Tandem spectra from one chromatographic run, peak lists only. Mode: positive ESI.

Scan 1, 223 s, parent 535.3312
133.065|10
181.126|10
186.915|7
242.151|9
258.933|7
319.187|8
327.127|8
358.277|7
362.948|7
380.920|9
434.899|7
445.110|8
473.198|10
490.011|8
532.302|7
532.940|7
533.360|8
535.331|100

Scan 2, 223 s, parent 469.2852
89.060|13
115.103|9
139.149|8
147.101|14
188.915|6
194.114|9
264.984|5
278.903|9
298.949|4
298.974|4
356.958|5
395.047|5
399.917|6
410.458|9
420.743|5
466.773|10
467.696|8
469.291|100

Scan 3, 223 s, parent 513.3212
157.104|6
164.935|5
177.110|6
211.142|4
223.139|5
230.912|8
246.956|5
265.059|7
311.199|6
335.908|6
336.056|8
340.197|5
407.077|5
440.790|6
445.229|6
455.275|5
510.297|5
513.317|100

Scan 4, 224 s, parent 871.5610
102.054|8
136.076|11
373.211|8
570.263|8
790.522|11
827.302|9
833.695|8
843.706|8
856.315|8
857.748|8
863.744|10
866.344|8
867.425|12
867.765|11
867.896|8
867.963|8
868.110|11
871.558|100

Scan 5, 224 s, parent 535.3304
89.067|24
131.110|15
133.088|21
147.102|18
183.129|12
221.121|19
252.877|12
264.930|9
267.162|9
329.156|10
339.105|12
346.003|12
346.958|10
398.290|15
532.320|12
532.855|13
533.361|12
535.332|100

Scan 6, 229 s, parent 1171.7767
120.074|22
147.075|46
169.098|25
173.130|25
229.125|17
231.097|22
339.165|16
382.216|20
404.163|17
416.211|100
702.330|22
1023.835|16
1111.250|19
1127.435|18
1139.687|18
1156.031|18
1163.485|22
1170.121|19

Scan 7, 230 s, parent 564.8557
94.071|85
134.086|82
147.073|76
147.101|100
170.043|60
176.123|98
245.135|56
251.193|66
407.093|62
457.194|82
469.222|60
477.945|69
485.192|71
487.156|64
491.863|56
518.930|58
522.242|67
528.818|66

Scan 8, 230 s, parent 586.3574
101.059|10
133.087|14
249.172|13
252.056|12
297.126|25
325.151|15
407.876|10
488.230|11
515.136|11
521.314|10
528.257|11
542.993|17
553.103|13
555.367|13
564.019|10
583.255|31
584.258|30
586.363|100

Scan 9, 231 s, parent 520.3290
103.077|7
147.100|9
169.115|9
189.161|6
220.151|7
234.164|6
274.054|7
299.272|6
370.147|11
373.222|5
377.177|8
400.223|7
440.964|6
461.051|7
463.102|6
496.072|6
506.835|6
520.322|100

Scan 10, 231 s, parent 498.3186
89.060|49
99.081|51
103.073|52
123.074|70
147.100|100
158.965|49
177.112|58
203.121|61
209.111|59
223.143|91
235.156|46
288.968|45
320.204|48
337.238|62
373.101|64
477.270|48
494.829|48
496.797|43

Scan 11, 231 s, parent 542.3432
125.087|10
191.127|12
191.140|14
216.140|7
231.224|6
235.051|6
235.148|8
277.152|6
285.056|6
297.179|9
364.812|7
367.277|7
439.250|6
483.271|8
492.838|6
518.260|7
540.335|7
542.339|100

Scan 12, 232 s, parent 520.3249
89.060|8
136.010|12
141.089|9
147.100|8
198.139|19
248.866|11
329.075|8
373.311|13
377.181|9
386.039|8
425.715|11
467.157|10
469.087|9
476.838|10
491.945|14
513.359|10
514.997|11
520.320|100

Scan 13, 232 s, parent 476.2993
89.057|6
99.078|6
103.040|10
103.078|5
133.085|6
166.096|6
178.113|7
209.132|7
244.995|6
311.794|8
324.971|7
398.925|6
413.144|7
431.054|6
435.025|7
473.780|9
474.292|7
476.295|100

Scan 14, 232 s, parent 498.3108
80.948|5
133.084|5
140.090|6
147.104|7
162.104|5
169.113|6
199.024|6
202.150|5
234.166|9
286.183|5
316.898|6
328.909|5
385.137|8
401.781|6
439.217|6
441.421|5
495.368|6
498.307|100

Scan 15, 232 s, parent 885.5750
231.116|13
396.166|12
733.306|14
771.963|14
780.713|11
802.054|12
812.663|12
839.145|12
845.451|15
848.183|11
853.074|17
876.325|16
881.472|28
882.393|14
883.013|16
883.489|13
883.670|11
885.567|100

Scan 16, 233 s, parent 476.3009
87.041|7
134.092|8
147.106|10
191.128|10
221.154|10
223.918|7
227.179|6
247.086|8
263.198|7
318.917|8
409.045|10
410.777|9
411.951|7
417.365|11
443.162|9
447.162|7
460.190|7
476.298|100

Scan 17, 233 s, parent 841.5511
86.096|13
102.055|22
120.081|14
159.090|23
216.921|13
521.276|12
663.718|15
753.357|14
758.551|12
761.990|17
785.968|12
787.074|12
787.933|12
792.893|19
796.460|17
826.903|20
839.114|22
841.546|100

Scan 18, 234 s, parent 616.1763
204.977|3
290.928|5
459.446|3
473.039|4
477.987|5
498.155|6
498.794|3
499.146|9
503.925|4
557.161|17
558.162|8
559.155|5
575.291|4
593.324|3
602.155|5
613.269|4
614.176|6
616.176|100

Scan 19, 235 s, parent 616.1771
149.014|1
187.950|1
212.154|1
274.943|1
300.145|1
496.156|1
497.154|1
498.155|3
499.159|2
555.162|2
557.166|11
558.173|2
559.179|1
572.161|1
601.170|1
603.733|1
614.182|6
616.178|100

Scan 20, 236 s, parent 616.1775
87.049|1
89.059|1
202.118|1
226.923|2
245.155|1
260.147|1
274.927|1
496.151|1
498.154|6
499.157|2
500.156|1
556.171|1
557.161|18
558.175|3
559.174|2
595.778|1
614.175|7
616.178|100

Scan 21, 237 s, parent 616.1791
177.112|1
227.929|2
246.919|1
475.989|1
483.122|1
484.132|1
497.144|2
498.151|8
499.152|6
508.711|1
543.158|1
555.174|2
557.161|19
558.167|7
558.698|1
560.162|1
614.174|6
616.176|100

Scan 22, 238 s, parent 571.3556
89.059|6
101.059|6
103.073|6
150.094|7
161.110|5
177.112|7
187.001|5
249.104|5
326.192|5
378.120|7
486.889|5
522.064|6
529.343|5
533.728|5
549.236|5
567.830|6
568.859|5
571.358|100

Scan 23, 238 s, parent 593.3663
80.947|9
147.105|8
164.925|9
183.091|9
235.154|9
245.156|10
341.032|9
366.981|16
433.012|11
476.700|9
479.134|8
504.841|10
514.184|9
530.898|8
555.094|8
590.365|8
590.873|9
593.365|100

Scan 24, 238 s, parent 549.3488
89.059|6
103.073|7
133.094|7
162.053|6
215.088|6
450.870|6
451.258|6
484.202|7
488.248|7
501.126|8
502.552|8
511.191|10
529.200|7
530.187|7
531.204|6
546.321|6
547.229|8
549.342|100

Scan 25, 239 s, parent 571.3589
81.030|5
85.068|5
89.059|12
133.082|6
145.091|5
154.110|7
201.117|7
235.154|5
286.208|5
289.134|4
292.883|4
358.897|6
398.206|7
432.860|5
439.937|4
491.262|4
538.114|6
571.358|100

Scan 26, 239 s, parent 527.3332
87.084|4
89.059|11
130.094|6
131.108|4
133.089|7
183.133|4
186.970|5
191.130|15
198.041|6
267.167|5
313.998|5
348.211|7
387.383|6
436.171|4
524.829|9
525.275|6
525.323|5
527.328|100

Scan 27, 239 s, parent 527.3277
89.059|6
103.075|6
161.114|7
186.013|8
196.140|10
205.147|7
233.147|8
264.933|6
289.924|6
348.260|6
350.195|9
351.895|6
394.879|6
423.285|7
489.320|7
521.514|6
525.313|8
527.331|100

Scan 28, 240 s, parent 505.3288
89.062|47
103.073|100
133.089|61
173.137|53
183.134|54
186.039|69
187.113|81
194.112|54
239.126|54
281.218|47
308.970|47
334.812|51
336.797|69
358.902|59
468.984|56
481.155|54
503.310|76
503.814|58

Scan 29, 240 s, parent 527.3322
117.091|6
118.132|8
133.089|11
141.017|8
185.055|7
220.147|8
252.148|7
337.309|6
337.975|7
389.101|7
394.963|6
438.891|6
440.661|9
477.309|6
480.858|6
524.315|7
525.320|14
527.326|100

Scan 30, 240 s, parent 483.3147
87.045|51
147.106|100
161.117|47
193.201|29
194.079|44
211.151|44
353.186|42
355.376|35
384.872|54
430.520|38
437.852|39
480.304|61
481.221|58
481.306|25

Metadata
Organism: Homo sapiens
Instrument: maXis
Preparation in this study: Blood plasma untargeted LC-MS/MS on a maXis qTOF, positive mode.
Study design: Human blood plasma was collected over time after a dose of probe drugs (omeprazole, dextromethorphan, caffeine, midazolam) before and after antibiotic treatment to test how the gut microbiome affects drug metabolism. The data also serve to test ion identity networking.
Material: blood plasma
Time: 005 min after dosing
Method: LC-MS/MS positive mode maXis
Clinical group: before antibiotics
Treatment: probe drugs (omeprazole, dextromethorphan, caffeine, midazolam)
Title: INN - Drug Metabolism Blood
